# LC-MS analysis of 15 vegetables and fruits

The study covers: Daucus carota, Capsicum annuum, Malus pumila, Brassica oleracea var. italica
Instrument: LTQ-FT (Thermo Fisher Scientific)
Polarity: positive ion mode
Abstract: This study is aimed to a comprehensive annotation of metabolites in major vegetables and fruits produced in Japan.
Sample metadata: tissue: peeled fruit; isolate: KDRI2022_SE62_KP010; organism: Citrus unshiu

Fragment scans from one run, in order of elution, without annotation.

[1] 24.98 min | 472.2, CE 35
180.1 (354)
224.3 (364)
244.4 (154)
289.3 (158)
339.2 (433)
342.8 (305)
372.1 (295)
372.9 (174)
377.6 (176)
380.6 (268)
396.8 (196)
404.9 (285)
413.4 (318)
419.3 (214)
424.5 (268)
426.3 (350)
449.6 (385)
453.5 (255)
454.4 (1000)
462.9 (200)
463.8 (170)
464.4 (196)

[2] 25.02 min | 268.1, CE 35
136.0 (956)
136.9 (1000)

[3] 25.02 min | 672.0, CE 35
312.3 (606)
352.9 (337)
375.1 (608)
413.7 (256)
423.6 (225)
437.4 (289)
447.2 (229)
479.4 (303)
481.0 (442)
490.8 (233)
497.3 (497)
501.4 (288)
509.4 (449)
581.6 (295)
600.3 (257)
608.5 (237)
611.4 (272)
628.2 (303)
629.5 (1000)
653.5 (515)
654.5 (450)
662.5 (344)

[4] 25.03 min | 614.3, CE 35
215.1 (192)
269.5 (365)
277.0 (282)
362.2 (202)
408.4 (767)
458.4 (243)
465.3 (212)
482.3 (793)
485.1 (721)
508.1 (339)
516.3 (479)
525.2 (414)
530.3 (275)
539.2 (199)
549.9 (260)
560.6 (378)
568.1 (236)
572.6 (342)
580.8 (624)
595.9 (1000)
597.1 (765)
605.4 (542)

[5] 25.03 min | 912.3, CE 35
285.0 (366)
307.0 (1000)
309.2 (263)
325.1 (565)
326.1 (338)
326.8 (155)
362.1 (178)
365.0 (755)
365.8 (550)
374.4 (121)
380.6 (235)
457.0 (151)
458.9 (366)
497.6 (155)
516.4 (490)
539.8 (166)
570.1 (151)
580.8 (476)
628.7 (431)
630.0 (167)
706.3 (260)
714.5 (230)

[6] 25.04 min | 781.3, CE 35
268.0 (691)
284.9 (196)
298.7 (456)
306.2 (291)
307.0 (369)
359.3 (888)
366.0 (352)
407.2 (253)
499.4 (476)
514.4 (325)
515.4 (692)
529.2 (243)
565.5 (333)
583.5 (639)
644.3 (323)
647.0 (329)
648.4 (833)
690.7 (552)
745.5 (209)
762.6 (507)
763.4 (1000)
764.5 (830)

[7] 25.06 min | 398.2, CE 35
132.0 (1000)
209.1 (40)
265.0 (51)
272.1 (34)
340.6 (29)
362.2 (28)
363.6 (29)
370.3 (22)
379.3 (68)
380.2 (130)
381.1 (49)
389.4 (58)
390.5 (24)
391.8 (21)

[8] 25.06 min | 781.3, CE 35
287.3 (475)
307.0 (1000)
339.3 (568)
426.3 (350)
431.4 (296)
439.3 (260)
451.1 (135)
457.0 (315)
497.2 (753)
515.1 (379)
519.2 (708)
613.2 (275)
613.9 (630)
630.2 (296)
649.3 (269)
656.6 (153)
690.2 (135)
699.4 (915)
700.6 (860)
708.5 (359)
736.6 (171)
763.3 (713)

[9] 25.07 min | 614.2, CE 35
267.2 (156)
280.0 (374)
287.1 (226)
288.4 (160)
329.8 (129)
355.0 (170)
397.2 (144)
417.9 (128)
422.0 (260)
434.2 (326)
454.0 (299)
476.2 (198)
482.0 (318)
485.3 (172)
491.9 (144)
494.8 (241)
509.5 (240)
516.2 (247)
538.8 (126)
540.0 (220)
595.3 (192)
596.2 (1000)

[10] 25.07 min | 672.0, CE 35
217.2 (770)
311.3 (260)
369.2 (240)
404.4 (439)
419.3 (249)
435.9 (291)
460.2 (192)
467.2 (440)
471.2 (328)
473.3 (329)
497.8 (240)
499.8 (331)
503.4 (495)
509.1 (567)
510.3 (224)
540.6 (894)
562.6 (385)
597.0 (192)
629.7 (230)
633.3 (447)
653.3 (868)
659.4 (1000)

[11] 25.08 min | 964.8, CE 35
547.3 (202)
630.7 (283)
655.5 (951)
656.2 (886)
720.4 (150)
765.2 (583)
772.1 (350)
776.3 (832)
803.7 (166)
881.5 (416)
895.3 (366)
920.6 (150)
946.5 (1000)

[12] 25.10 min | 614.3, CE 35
220.2 (425)
285.3 (170)
303.8 (304)
320.1 (387)
322.2 (295)
353.4 (264)
422.0 (304)
430.1 (394)
433.9 (175)
437.4 (197)
452.2 (261)
463.3 (298)
464.2 (295)
483.2 (317)
485.4 (763)
499.3 (235)
567.9 (557)
569.5 (284)
595.1 (295)
596.2 (1000)
597.5 (180)
600.8 (923)

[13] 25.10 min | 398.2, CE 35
132.0 (1000)
209.1 (56)
213.1 (31)
244.2 (89)
261.0 (20)
265.0 (85)
267.1 (37)
293.2 (53)
295.4 (20)
303.1 (22)
323.4 (46)
324.3 (27)
341.4 (27)
367.9 (23)
380.2 (274)
381.2 (29)
389.7 (78)
390.4 (38)

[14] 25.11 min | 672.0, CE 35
278.2 (188)
327.5 (151)
346.2 (256)
349.4 (143)
402.2 (358)
406.2 (141)
432.2 (251)
454.0 (157)
481.4 (282)
492.2 (429)
502.6 (235)
509.2 (250)
539.2 (162)
541.2 (360)
543.3 (881)
566.3 (177)
570.4 (111)
591.4 (310)
607.2 (226)
638.4 (178)
654.2 (1000)
655.4 (355)

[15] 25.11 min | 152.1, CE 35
120.9 (1000)

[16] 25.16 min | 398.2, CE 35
131.9 (1000)
210.4 (20)
213.2 (25)
237.2 (34)
244.1 (121)
252.2 (25)
264.8 (95)
272.5 (29)
283.2 (49)
292.5 (21)
293.1 (116)
303.6 (22)
304.7 (21)
311.3 (26)
325.2 (23)
359.6 (21)
379.3 (27)
380.2 (192)
381.0 (27)
389.4 (125)

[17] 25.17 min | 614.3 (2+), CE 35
205.0 (97)
227.9 (110)
235.1 (137)
262.2 (81)
284.4 (121)
304.2 (87)
328.2 (87)
343.2 (157)
352.7 (282)
362.0 (85)
388.3 (79)
423.3 (134)
434.0 (103)
453.3 (123)
467.8 (128)
472.4 (110)
485.2 (1000)
539.4 (180)
596.2 (994)
604.8 (260)
606.1 (132)
635.9 (94)

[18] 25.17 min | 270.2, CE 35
135.9 (1000)
137.0 (495)
138.0 (282)
155.9 (22)
158.2 (24)
180.1 (30)
185.0 (33)
208.3 (39)
210.2 (59)
211.1 (36)
222.2 (31)
224.1 (105)
226.0 (28)
227.1 (34)
228.1 (50)
229.0 (35)
233.9 (54)
242.2 (138)
252.1 (604)
253.0 (211)
260.8 (82)
262.2 (22)

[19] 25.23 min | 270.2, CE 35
126.0 (37)
136.0 (994)
137.0 (542)
138.1 (235)
155.1 (86)
180.0 (39)
198.1 (41)
200.1 (41)
210.1 (55)
212.1 (70)
222.2 (42)
224.0 (110)
226.1 (72)
227.9 (89)
229.0 (49)
234.2 (95)
242.1 (198)
252.1 (1000)
253.0 (646)
260.5 (58)
261.4 (42)
264.5 (91)

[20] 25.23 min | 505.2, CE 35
244.3 (433)
253.1 (1000)
259.0 (314)
288.3 (299)
311.6 (354)
325.1 (320)
343.0 (952)
355.2 (310)
358.0 (457)
371.1 (299)
372.3 (428)
410.0 (496)
430.1 (446)
451.2 (653)
453.7 (311)
458.4 (448)
469.1 (633)
470.4 (438)
486.4 (711)
487.3 (978)
488.3 (419)
495.9 (880)

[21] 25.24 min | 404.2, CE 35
120.9 (241)
137.9 (94)
152.0 (1000)
185.9 (145)
227.1 (67)
258.4 (66)
278.3 (99)
290.2 (183)
291.2 (215)
298.2 (69)
303.1 (79)
306.1 (79)
313.6 (111)
347.9 (101)
357.3 (77)
360.3 (81)
373.8 (84)
386.3 (634)
387.2 (210)
388.1 (148)
392.0 (140)
396.1 (90)

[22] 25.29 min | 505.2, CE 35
145.1 (66)
163.0 (79)
197.0 (63)
244.8 (48)
252.9 (1000)
259.2 (74)
260.0 (57)
272.5 (59)
290.5 (55)
313.1 (69)
319.9 (81)
358.2 (116)
375.2 (92)
388.9 (62)
390.4 (52)
397.4 (40)
400.4 (72)
412.2 (70)
415.0 (237)
487.4 (272)
488.5 (197)
496.6 (70)

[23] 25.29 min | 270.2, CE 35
135.9 (30)
252.9 (1000)

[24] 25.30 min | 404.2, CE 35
121.0 (149)
152.1 (1000)
169.0 (74)
242.0 (107)
290.3 (104)
291.3 (214)
299.2 (168)
314.1 (85)
329.2 (71)
337.2 (146)
356.0 (70)
358.3 (86)
368.1 (68)
372.0 (136)
373.4 (105)
386.1 (889)
387.3 (135)
390.5 (72)
392.1 (75)
395.0 (234)
395.9 (77)
397.7 (109)

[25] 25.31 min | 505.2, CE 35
229.3 (159)
233.2 (141)
235.1 (103)
253.2 (681)
254.1 (680)
274.2 (98)
303.1 (107)
325.1 (125)
331.1 (123)
334.9 (144)
344.4 (135)
345.3 (154)
373.2 (1000)
386.8 (102)
390.9 (104)
398.2 (113)
401.2 (183)
416.1 (466)
426.9 (194)
444.2 (116)
462.2 (111)
488.3 (830)

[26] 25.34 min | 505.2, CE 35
144.9 (50)
163.0 (48)
187.1 (33)
245.2 (38)
253.0 (1000)
254.3 (33)
263.4 (34)
342.2 (62)
345.2 (38)
356.2 (32)
358.4 (45)
372.9 (37)
387.2 (43)
400.3 (84)
414.9 (303)
415.9 (34)
421.0 (33)
466.4 (43)
469.4 (41)
482.9 (114)
487.2 (272)
488.3 (230)

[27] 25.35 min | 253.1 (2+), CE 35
72.8 (44)
84.9 (70)
90.7 (51)
126.9 (195)
144.9 (420)
151.1 (46)
156.9 (45)
162.8 (1000)
165.0 (31)
168.9 (61)
181.2 (28)
193.0 (73)
198.9 (227)
201.0 (25)
205.1 (49)
207.0 (37)
211.1 (27)
216.9 (264)
225.2 (58)
235.0 (602)
236.0 (30)
244.2 (93)

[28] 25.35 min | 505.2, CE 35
183.1 (172)
229.0 (205)
252.9 (638)
254.0 (1000)
258.4 (92)
261.2 (171)
275.2 (112)
355.9 (141)
372.6 (189)
373.3 (140)
375.2 (103)
380.0 (93)
415.3 (112)
416.1 (394)
443.9 (136)
462.4 (297)
470.4 (93)
471.4 (114)
487.5 (204)
488.3 (648)
489.1 (223)
497.1 (479)

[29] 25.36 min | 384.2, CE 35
132.0 (1000)
152.0 (27)
251.1 (78)
252.1 (24)
253.2 (109)
269.3 (26)
366.2 (194)
374.8 (34)

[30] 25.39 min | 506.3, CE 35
162.9 (163)
217.9 (196)
231.2 (290)
253.0 (683)
253.9 (740)
254.9 (136)
298.1 (142)
302.8 (104)
344.0 (202)
359.2 (133)
373.4 (253)
401.1 (197)
410.3 (135)
415.3 (180)
416.1 (425)
447.4 (137)
462.0 (263)
471.5 (215)
488.3 (1000)
489.3 (133)
497.1 (346)
498.4 (114)

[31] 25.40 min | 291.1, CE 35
151.2 (100)
158.1 (752)
159.0 (188)
174.9 (79)
185.0 (102)
200.9 (82)
229.2 (78)
230.2 (95)
243.2 (80)
245.1 (474)
246.2 (395)
255.1 (96)
261.0 (92)
262.4 (315)
263.1 (517)
272.1 (650)
273.2 (1000)
275.8 (84)
279.5 (117)
281.1 (79)
282.1 (120)
282.8 (82)

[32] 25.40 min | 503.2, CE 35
147.1 (98)
206.2 (118)
207.1 (106)
209.2 (106)
227.9 (102)
244.1 (165)
260.2 (171)
266.4 (148)
276.9 (153)
299.7 (182)
328.6 (111)
331.3 (252)
338.6 (172)
341.0 (131)
375.5 (108)
386.3 (201)
389.9 (121)
390.5 (141)
413.0 (112)
469.2 (100)
485.0 (1000)
486.1 (645)

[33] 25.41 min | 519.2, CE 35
181.0 (134)
209.1 (150)
237.1 (1000)
314.1 (219)
317.3 (129)
329.2 (147)
354.2 (228)
357.2 (461)
372.0 (136)
382.2 (145)
400.3 (315)
444.2 (151)
444.9 (127)
452.9 (157)
461.3 (144)
476.1 (406)
483.4 (133)
484.5 (144)
494.1 (154)
501.3 (853)
504.5 (120)
507.2 (218)

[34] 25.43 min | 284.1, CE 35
105.0 (64)
141.1 (21)
152.0 (453)
162.9 (63)
168.9 (138)
180.0 (70)
238.2 (35)
248.1 (27)
265.3 (25)
266.3 (302)
266.9 (1000)
274.9 (26)

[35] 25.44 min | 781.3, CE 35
229.0 (125)
265.2 (147)
400.9 (119)
459.0 (171)
526.0 (187)
530.9 (308)
540.6 (170)
564.5 (80)
574.1 (96)
612.6 (305)
617.5 (277)
619.2 (82)
620.4 (138)
648.2 (96)
666.4 (333)
675.2 (295)
676.7 (244)
699.0 (255)
708.3 (304)
714.5 (541)
763.4 (1000)
772.0 (192)

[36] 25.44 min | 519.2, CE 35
164.1 (101)
193.4 (110)
209.1 (241)
230.1 (115)
237.1 (909)
301.2 (173)
314.2 (536)
329.3 (208)
335.2 (301)
340.5 (96)
354.3 (128)
357.1 (414)
372.4 (369)
382.3 (136)
386.4 (272)
387.3 (234)
400.4 (460)
425.9 (170)
444.3 (240)
483.2 (117)
501.3 (1000)
502.7 (96)

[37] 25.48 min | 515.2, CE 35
160.1 (39)
191.1 (44)
310.2 (27)
322.2 (35)
353.2 (1000)

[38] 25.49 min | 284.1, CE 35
104.9 (49)
141.1 (32)
152.0 (1000)
163.0 (42)
169.0 (140)
180.1 (55)
213.1 (27)
239.2 (24)
256.1 (28)
265.2 (20)
266.2 (163)
266.9 (810)
274.8 (23)

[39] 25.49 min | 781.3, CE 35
269.4 (283)
391.7 (283)
414.0 (864)
439.3 (535)
456.2 (308)
517.5 (498)
529.4 (523)
543.2 (251)
589.2 (428)
610.2 (226)
635.3 (100)
642.3 (207)
647.9 (519)
649.2 (231)
650.2 (485)
656.6 (384)
661.4 (244)
676.4 (275)
683.7 (144)
685.1 (391)
745.1 (163)
763.2 (1000)

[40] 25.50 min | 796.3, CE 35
332.9 (267)
364.3 (126)
381.9 (146)
390.3 (224)
460.9 (1000)
496.5 (718)
550.7 (170)
557.3 (62)
578.6 (62)
587.0 (138)
610.5 (174)
616.1 (118)
707.3 (132)
721.0 (301)
753.3 (65)
757.9 (155)
759.3 (441)
761.0 (541)
777.1 (469)
778.4 (851)
779.9 (111)

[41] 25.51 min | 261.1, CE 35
85.9 (225)
129.9 (44)
147.9 (1000)
215.0 (39)
243.0 (160)

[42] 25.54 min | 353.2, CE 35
148.0 (107)
160.0 (527)
191.0 (608)
292.2 (29)
310.2 (541)
322.2 (1000)

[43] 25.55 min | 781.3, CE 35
307.1 (1000)
342.9 (124)
431.3 (145)
455.5 (242)
619.2 (601)
648.9 (231)
712.9 (68)
743.7 (355)
762.6 (741)
763.6 (646)

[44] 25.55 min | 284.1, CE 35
151.9 (1000)
169.0 (25)
266.2 (27)
267.0 (97)

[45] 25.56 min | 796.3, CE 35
265.0 (116)
364.6 (173)
438.5 (65)
456.2 (94)
496.1 (220)
496.9 (61)
503.3 (268)
568.7 (215)
574.8 (1000)
580.2 (214)
595.6 (206)
604.0 (170)
649.5 (167)
675.2 (29)
692.6 (201)
698.0 (68)
742.6 (103)
760.8 (51)
778.1 (291)

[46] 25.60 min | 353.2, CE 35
147.9 (102)
160.0 (569)
191.1 (552)
310.1 (550)
322.1 (1000)

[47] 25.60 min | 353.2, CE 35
148.1 (62)
149.0 (57)
160.0 (249)
161.0 (323)
191.0 (232)
192.0 (392)
310.2 (125)
311.2 (478)
322.2 (139)
323.2 (1000)
336.2 (22)

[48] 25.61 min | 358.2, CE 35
162.8 (33)
196.0 (31)
208.9 (144)
226.0 (25)
258.4 (33)
259.1 (45)
295.0 (1000)
304.7 (24)
314.2 (39)
315.3 (36)
339.6 (41)
340.2 (90)
340.9 (616)

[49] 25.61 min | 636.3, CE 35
310.2 (27)
322.2 (44)
353.2 (1000)

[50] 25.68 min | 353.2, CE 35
148.0 (140)
160.0 (507)
191.1 (549)
274.1 (29)
292.1 (21)
310.1 (490)
322.1 (1000)

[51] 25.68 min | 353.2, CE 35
148.0 (69)
149.0 (65)
160.0 (257)
161.1 (315)
191.1 (251)
192.1 (416)
310.3 (109)
311.2 (512)
322.3 (152)
323.1 (1000)

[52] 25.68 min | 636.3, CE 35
310.1 (27)
322.2 (45)
353.2 (1000)

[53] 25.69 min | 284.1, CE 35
152.0 (1000)

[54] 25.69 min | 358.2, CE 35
150.0 (25)
163.0 (34)
196.1 (43)
201.0 (29)
208.7 (146)
226.0 (44)
258.9 (39)
283.2 (21)
295.0 (1000)
298.0 (23)
304.8 (27)
312.2 (26)
314.2 (21)
315.2 (55)
340.3 (135)
340.9 (495)
348.7 (36)

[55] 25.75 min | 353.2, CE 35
148.0 (60)
149.0 (66)
160.0 (260)
161.0 (380)
191.0 (245)
192.0 (464)
293.2 (24)
310.2 (89)
311.2 (536)
322.3 (127)
323.2 (1000)

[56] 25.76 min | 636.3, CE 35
310.2 (22)
322.2 (38)
353.2 (1000)

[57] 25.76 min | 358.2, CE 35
153.0 (38)
162.8 (30)
186.2 (31)
196.1 (72)
208.4 (33)
209.1 (116)
225.9 (69)
232.1 (28)
258.6 (32)
276.6 (36)
282.4 (45)
294.9 (1000)
295.9 (29)
301.9 (35)
312.2 (60)
314.0 (56)
315.2 (148)
326.0 (52)
340.2 (433)
341.0 (533)
349.1 (156)
349.8 (47)

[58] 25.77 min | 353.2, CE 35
148.0 (65)
149.0 (52)
150.0 (28)
160.0 (252)
161.0 (188)
162.1 (147)
191.0 (237)
192.0 (200)
193.1 (212)
311.2 (102)
312.2 (508)
323.2 (124)
324.1 (1000)
337.2 (27)

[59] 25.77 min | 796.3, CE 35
265.2 (85)
419.5 (105)
437.6 (88)
438.8 (132)
443.4 (163)
477.2 (201)
478.2 (208)
496.7 (144)
546.5 (276)
576.3 (133)
588.5 (244)
622.2 (187)
628.9 (508)
662.9 (131)
664.1 (64)
676.3 (116)
681.2 (110)
691.3 (61)
760.2 (717)
760.8 (176)
777.5 (225)
778.5 (1000)

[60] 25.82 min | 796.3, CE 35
304.9 (115)
366.9 (525)
384.1 (453)
449.4 (283)
455.0 (682)
459.0 (259)
547.1 (434)
559.2 (338)
565.5 (266)
570.4 (132)
604.8 (249)
608.3 (450)
612.1 (512)
635.4 (224)
648.8 (207)
666.1 (308)
668.3 (433)
702.6 (425)
731.4 (1000)
762.0 (943)
780.4 (109)
781.1 (358)

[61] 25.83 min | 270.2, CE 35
109.9 (112)
126.0 (80)
126.9 (92)
150.1 (70)
155.0 (459)
156.1 (170)
164.1 (72)
180.0 (85)
208.0 (83)
213.0 (68)
222.1 (120)
223.2 (66)
224.2 (143)
226.0 (171)
228.0 (148)
229.1 (115)
234.1 (166)
242.1 (439)
251.3 (210)
252.1 (1000)
253.0 (363)
260.6 (127)

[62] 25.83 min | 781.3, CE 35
360.0 (500)
378.3 (1000)
426.4 (554)
439.1 (464)
457.4 (814)
469.7 (284)
505.1 (513)
518.4 (863)
565.0 (198)
574.7 (299)
605.3 (589)
653.3 (323)
671.6 (426)
684.6 (737)
691.4 (311)
707.3 (805)
723.0 (682)
746.2 (318)
762.7 (448)

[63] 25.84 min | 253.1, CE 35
90.8 (49)
127.0 (170)
136.0 (743)
144.9 (122)
148.0 (48)
150.9 (75)
162.9 (353)
179.0 (81)
189.2 (59)
193.1 (151)
199.0 (67)
207.0 (154)
211.2 (62)
217.0 (110)
223.0 (162)
225.0 (280)
229.2 (57)
232.0 (52)
235.0 (1000)
236.0 (312)
243.8 (408)
246.6 (442)
